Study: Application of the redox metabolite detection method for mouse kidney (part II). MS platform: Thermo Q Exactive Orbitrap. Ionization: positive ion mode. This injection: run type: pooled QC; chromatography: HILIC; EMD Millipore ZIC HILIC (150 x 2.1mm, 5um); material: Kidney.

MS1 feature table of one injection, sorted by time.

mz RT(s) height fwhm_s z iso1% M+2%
154.134 426 3.5e4 14 - - -
174.112 426 3.2e4 12 - - -
222.043 426 2.7e4 11 - - -
124.100 428 2.4e5 17 - - -
350.977 428 2.1e5 21 - - -
492.996 428 1.7e5 22 1 22 -
176.092 428 1.4e5 15 - - -
227.114 428 9.2e4 18 - - -
332.170 428 6.4e4 17 - - -
177.055 428 4.9e4 45 - - -
162.050 428 4.6e4 20 - - -
468.389 428 3.9e4 30 - - -
147.076 428 3.7e4 18 - - -
735.573 428 3.7e4 15 - - -
431.384 428 3.5e4 39 - - -
284.149 428 3.4e4 18 - - -
280.104 429 3.7e4 46 - - -
243.206 429 3.4e4 12 - - -
266.914 429 3.0e4 12 - - -
422.338 431 3.5e4 9 - - -
322.054 432 2.1e5 21 - - -
266.076 432 7.6e4 15 - - -
198.112 432 6.5e4 157 - - -
486.988 432 4.8e4 19 - - -
452.031 432 4.4e4 18 - - -
257.153 432 4.2e4 73 - - -
160.133 432 3.9e4 31 - - -
314.161 432 3.7e4 24 - - -
280.121 432 3.0e4 9 - - -
439.101 434 2.1e5 19 1 18 -
348.070 434 1.8e5 21 - - -
217.154 434 1.0e5 19 - - -
168.946 434 6.3e4 90 - - -
308.134 434 5.4e4 28 - - -
310.176 434 4.6e4 25 - - -
187.108 434 4.5e4 19 - - -
221.111 434 3.9e4 22 - - -
87.351 434 3.2e4 6 - - -
808.146 435 1.6e5 18 1 39 -
263.076 435 1.2e5 25 - - -
